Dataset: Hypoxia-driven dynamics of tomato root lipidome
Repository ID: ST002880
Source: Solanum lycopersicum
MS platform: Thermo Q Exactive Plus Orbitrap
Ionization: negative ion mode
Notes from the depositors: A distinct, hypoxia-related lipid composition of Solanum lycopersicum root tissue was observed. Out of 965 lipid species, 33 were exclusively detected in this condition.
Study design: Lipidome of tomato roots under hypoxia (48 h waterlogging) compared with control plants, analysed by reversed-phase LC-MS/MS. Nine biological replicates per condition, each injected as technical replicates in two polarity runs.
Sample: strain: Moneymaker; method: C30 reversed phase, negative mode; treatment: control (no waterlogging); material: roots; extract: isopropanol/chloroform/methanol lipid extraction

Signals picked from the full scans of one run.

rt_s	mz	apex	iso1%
558	100.9245	4.6e5	-
558	200.8582	4.3e5	-
558	810.4237	2.6e5	69
558	113.0231	2.1e5	-
558	162.8924	1.9e5	-
558	145.9256	1.8e5	-
558	160.9345	1.4e5	-
558	201.8584	1.2e5	-
558	115.9152	1.2e5	-
558	535.3213	1.1e5	-
558	419.2741	1.1e5	-
558	160.9901	9.5e4	-
558	158.8922	8.2e4	-
558	144.9280	8.0e4	-
560	134.8934	7.5e5	-
560	829.4293	6.5e5	60
560	783.4391	5.1e5	47
560	114.9327	4.9e5	-
560	173.9253	2.1e5	-
560	156.8938	1.2e5	-
560	527.3315	1.0e5	-
560	256.9063	9.8e4	-
560	161.8930	7.8e4	-
562	303.8986	2.3e5	-
562	138.0185	2.1e5	-
562	825.4683	1.0e5	-
562	501.3159	8.7e4	-
563	587.3678	9.8e4	-
563	818.5549	9.3e4	50
563	127.0388	8.3e4	-
566	160.9174	1.9e5	-
566	857.4664	9.8e4	-
566	903.4567	8.2e4	87
566	405.3043	8.0e4	-
568	101.9323	5.4e5	-
568	336.8557	1.2e5	-
570	133.9224	6.1e5	-
570	588.4305	3.3e5	46
570	608.3937	1.0e5	-
571	226.9781	2.1e5	-
571	808.5137	8.7e4	40
571	330.8571	7.5e4	-
573	199.8504	2.1e5	-
573	697.4899	1.6e5	41
573	553.3471	7.6e4	-
574	159.8929	1.2e5	-
574	115.8797	1.1e5	-
576	112.9805	1.5e5	-
576	341.3062	1.1e5	27
576	158.9817	8.2e4	-
576	144.9164	7.4e4	-
578	115.9150	1.3e5	-
578	763.4747	8.1e4	-
579	134.8938	5.1e5	-
579	675.3144	2.0e5	50
579	629.3244	1.8e5	38
581	114.9327	5.4e5	-
581	607.4220	2.0e5	52
581	561.3367	1.9e5	35
581	112.9806	1.4e5	-
581	730.5036	8.1e4	40
582	190.8876	2.4e5	-
582	407.1688	8.1e4	-
582	135.8936	8.1e4	-
584	118.9351	1.8e5	-
584	765.4715	1.7e5	53
586	479.3103	4.4e5	-
586	762.4720	1.6e5	-
586	673.3900	8.2e4	49
587	796.5138	2.4e5	50
587	541.3468	1.3e5	32
587	158.9817	9.5e4	-
589	133.9224	6.8e5	-
589	101.9323	6.0e5	-
589	437.3425	3.9e5	28
589	162.0246	1.7e5	-
590	619.4216	4.2e5	46
590	673.4255	3.9e5	52
590	683.4744	2.4e5	33
590	833.4090	2.4e5	49
590	543.3628	2.2e5	36
590	719.4315	2.2e5	38
590	787.4190	1.3e5	27
592	455.3103	2.5e5	30
594	113.0239	1.0e5	-
594	115.9608	8.8e4	-
595	112.9804	1.4e5	-
595	115.9160	1.0e5	-
595	829.4880	9.8e4	41
595	158.9691	8.6e4	-
595	157.9000	8.2e4	-
597	130.9277	2.6e5	-
597	859.4828	1.7e5	36
598	118.9255	2.4e5	-
598	905.4728	1.5e5	51
598	803.1969	1.3e5	65
598	662.4642	9.9e4	36
600	543.3845	6.3e5	38
600	590.4461	1.7e5	28
602	479.3102	5.8e5	33
602	593.3785	3.2e5	43
602	476.1757	2.2e5	28
602	550.3880	1.9e5	38
602	633.4373	1.4e5	41
602	639.3844	8.7e4	-
602	593.3035	7.5e4	43
603	729.3615	9.1e4	-
608	638.4404	2.5e5	38
608	683.3715	9.6e4	49
608	708.4615	9.5e4	50
610	569.3783	7.0e5	42
610	615.3838	1.9e5	34
610	821.5664	9.0e4	-
612	839.4984	3.4e5	49
612	671.4257	2.7e5	47
613	717.4310	7.6e4	69
614	529.3470	6.2e5	34
614	697.4901	2.5e5	38
614	575.3526	1.1e5	37
614	643.3403	8.0e4	39
615	817.4877	2.7e5	44
618	109.0664	2.2e5	-
618	109.1779	1.3e5	-
623	115.9593	9.2e4	-
624	113.9249	7.1e5	-
624	134.8934	6.9e5	-
624	142.9278	5.0e5	-
624	219.8782	4.3e5	-
624	220.8770	4.3e5	-
624	216.8791	3.4e5	-
624	218.8774	2.7e5	-
624	187.8880	1.4e5	-
624	465.3738	1.3e5	24
624	192.8896	9.9e4	-
624	838.4328	9.0e4	41
624	189.8882	8.4e4	-
624	144.9163	8.0e4	-
624	186.8872	8.0e4	-
626	550.3879	8.0e5	32
626	222.8777	6.2e5	-
626	101.9323	4.5e5	-
626	224.8798	2.8e5	-
626	221.8783	2.7e5	-
626	190.8876	2.4e5	-
626	136.8904	2.2e5	-
626	162.8924	1.7e5	-
626	188.8870	1.6e5	-
626	184.8890	1.5e5	-
626	336.8556	1.4e5	-
626	159.8928	1.1e5	-
626	334.8549	8.7e4	-
626	135.8936	8.1e4	-
627	621.4374	6.3e5	42
627	806.4978	2.0e5	49
627	557.3782	1.4e5	42
627	162.0187	9.4e4	-
627	157.8999	9.2e4	-
629	707.5263	1.9e5	45
629	653.4576	9.7e4	-
631	163.0325	4.8e5	-
631	548.3552	3.1e5	27
631	791.4952	1.6e5	58
631	163.0282	1.6e5	-
631	645.2823	1.1e5	49
631	594.3637	9.0e4	-
632	574.4507	2.6e5	34
634	810.5291	2.5e5	49
636	481.3688	6.1e5	24
636	591.4291	3.7e5	48
636	529.3471	1.7e5	39
636	627.3997	1.2e5	-
639	789.5155	1.8e5	37
639	592.3976	7.5e4	-
640	138.0185	2.1e5	-
642	772.5137	5.4e5	50
642	190.9204	1.0e5	-
642	784.5136	1.0e5	62
642	113.0241	7.6e4	-
644	189.9204	6.6e5	-
644	729.4717	2.3e5	38
644	160.9782	1.9e5	-
644	543.3627	1.9e5	47
644	805.4864	1.8e5	43
644	112.9802	1.6e5	-
644	146.9265	1.4e5	-
644	583.3938	1.4e5	45
644	160.8916	1.3e5	-
644	145.9256	1.3e5	-
644	115.9150	1.2e5	-
644	201.8584	1.1e5	-
645	259.9007	2.0e5	-
645	101.9227	1.3e5	-
645	158.9675	1.0e5	-
645	158.9826	7.4e4	-
647	557.3998	6.4e5	39
648	149.9358	6.4e5	-
648	142.9278	6.0e5	-
648	114.9327	4.8e5	-
648	199.8504	2.2e5	-
648	529.3686	1.4e5	-
648	671.3925	1.3e5	44
648	603.2931	1.2e5	43
648	160.9900	8.9e4	-
648	158.9812	8.6e4	-
648	144.9283	7.9e4	-
650	145.9301	3.9e5	-
650	618.4774	3.7e5	42
650	130.9277	2.9e5	-
650	557.3032	1.6e5	36
650	489.3157	1.3e5	-
650	342.8550	9.7e4	-
650	330.8570	7.8e4	-
650	134.9264	7.7e4	-
652	735.4939	1.6e5	70
653	778.5030	3.0e5	54
653	824.5452	1.9e5	59
653	115.9605	9.0e4	-
655	303.8985	2.2e5	-
655	341.8574	1.1e5	-
655	160.9345	1.0e5	-
655	439.0516	7.9e4	-
656	133.9223	6.8e5	-
656	114.9327	5.0e5	-
656	118.9228	4.7e5	-
656	113.9875	4.7e5	-
656	101.9400	1.3e5	-
656	112.9461	1.2e5	-
658	101.9323	5.0e5	-
658	100.9245	4.1e5	8
658	722.4770	3.6e5	49
658	131.9144	2.8e5	-
658	160.9173	2.0e5	-
658	118.9351	1.4e5	-
658	112.9448	1.3e5	-
658	115.8785	1.1e5	-
658	158.9687	9.1e4	-
658	158.9088	8.3e4	-
660	752.5238	2.2e5	41
660	213.9102	1.3e5	-
660	144.9167	8.4e4	-
660	597.1888	7.7e4	36
661	147.9201	1.8e5	-
661	226.9781	1.7e5	-
661	957.5796	1.4e5	55
661	922.6025	8.0e4	-
661	407.1687	7.5e4	-
663	717.4715	3.8e5	43
663	113.0230	2.2e5	-
663	793.5114	1.5e5	-
663	115.9154	1.2e5	-
663	115.9594	1.2e5	-
663	159.0388	9.1e4	-
663	116.9237	7.5e4	-
664	130.9277	3.0e5	-
664	456.2188	1.6e5	38
664	102.9305	1.4e5	-
664	128.9273	1.2e5	-
664	411.2209	1.1e5	-
664	118.9315	9.0e4	-
664	333.8560	8.9e4	-
664	564.4033	8.8e4	-
664	640.4253	7.6e4	-
666	134.8934	5.4e5	-
666	117.9177	5.3e5	-
666	684.4613	5.3e5	41
666	200.8582	4.5e5	-
666	744.5271	3.0e5	39
666	121.0281	2.5e5	-
666	134.9206	1.9e5	-
666	117.9237	1.6e5	-
666	115.9236	1.4e5	-
666	112.9807	1.3e5	-
666	194.0816	1.3e5	-
666	696.4613	1.1e5	35
666	527.4523	1.1e5	-
666	256.9063	9.4e4	-
666	115.9160	9.0e4	-
668	815.4987	6.7e5	52
668	920.5955	4.4e5	60
668	841.5141	2.8e5	45
668	526.4478	1.6e5	-
668	794.4983	1.3e5	-
669	652.4562	3.5e5	42
671	776.5534	2.8e5	54
671	819.5022	1.7e5	51
674	879.2160	1.3e5	-
675	146.9222	2.0e5	-
677	710.4769	1.5e5	-
679	887.5136	1.9e5	50
679	711.4799	8.0e4	33
680	543.3629	1.3e5	40
680	828.5566	1.1e5	18
680	541.4051	8.0e4	37
681	764.5258	9.9e4	60
684	877.2157	2.2e5	73
686	571.3942	1.3e5	-
687	557.3782	1.8e5	38
688	933.5039	1.1e5	75
688	112.9976	7.6e4	-
689	481.3687	6.6e5	34
691	789.5151	1.6e5	47
691	798.5296	1.4e5	-
691	112.9800	1.4e5	-
691	447.3053	8.7e4	-
692	219.8782	2.4e5	-
692	187.8880	1.0e5	-
694	113.9249	6.6e5	-
694	212.9103	6.4e5	-
694	258.9008	4.0e5	-
694	118.9229	3.5e5	-
694	130.9277	2.3e5	-
694	220.8770	2.3e5	-
694	216.8791	2.1e5	-
694	200.8582	2.0e5	-
694	112.9447	1.4e5	-
694	173.9253	1.3e5	-
694	112.9805	1.3e5	-
694	162.8924	1.3e5	-
694	701.4207	1.3e5	49
694	218.8774	1.2e5	-
694	117.9238	1.1e5	-
694	182.9878	1.1e5	-
694	303.8985	1.1e5	-
694	102.9305	1.1e5	-
694	184.8890	9.9e4	-
694	160.8916	9.7e4	-
694	115.8792	8.6e4	-
694	146.9265	8.5e4	-
694	128.9273	8.5e4	-
694	336.8558	8.1e4	-
694	115.9160	7.8e4	-
694	159.8928	7.5e4	-
696	133.9223	4.9e5	-
696	142.9278	4.1e5	-
696	897.4916	3.8e5	68
696	851.5015	3.1e5	69
696	756.4823	2.6e5	38
696	199.8504	1.1e5	-
696	683.3714	1.0e5	33
696	160.9173	1.0e5	-
696	259.9007	9.2e4	-
696	226.9781	8.9e4	-
696	115.9151	7.9e4	-
696	152.0342	7.8e4	-
696	115.9593	7.4e4	-
696	189.8883	7.4e4	-
697	569.3783	6.7e5	43
697	812.5452	3.3e5	48
697	657.3560	1.9e5	43
697	703.3457	1.8e5	53
697	615.3839	1.7e5	32
697	792.5357	1.2e5	26
697	788.5360	1.1e5	-
697	729.3611	1.1e5	54
697	595.3938	7.9e4	-
699	819.5005	3.1e5	46
699	589.3682	3.0e5	36
699	765.5160	1.5e5	52
700	643.4153	1.7e5	37
702	597.4097	6.9e5	37
704	369.3374	2.9e5	31
704	836.4174	8.1e4	66
705	791.5314	2.2e5	-
707	146.9223	2.1e5	-
709	698.4770	6.7e5	44
709	571.3939	4.2e5	41
709	736.4238	1.5e5	-
709	617.3993	1.1e5	-
709	513.3734	7.6e4	33
710	885.4216	8.0e4	75
713	774.5294	6.5e5	52
713	769.5026	5.5e5	47
713	731.4875	2.2e5	41
713	843.4122	1.2e5	53
713	728.4878	7.6e4	59
715	829.5132	1.6e5	47
716	503.3316	7.6e5	36
716	740.4871	6.3e5	41
716	617.3089	1.7e5	40
716	571.3188	1.5e5	42
718	115.8784	7.8e4	-
721	838.5607	7.4e5	49
721	780.5187	4.2e5	46
723	725.4362	2.0e5	43
723	754.5031	1.8e5	34
723	889.6282	1.5e5	-
723	828.5364	1.4e5	-
723	771.4415	9.6e4	57
723	158.9096	8.3e4	-
723	935.6346	8.0e4	76
725	585.4097	1.8e5	41
726	748.5140	3.1e5	39
726	870.5252	1.2e5	60
726	815.4604	9.6e4	48
727	325.0588	3.7e5	-
727	858.4677	1.8e5	75
729	156.9800	8.3e5	-
729	383.2593	2.2e5	-
729	158.9676	1.0e5	-
729	159.0391	9.4e4	-
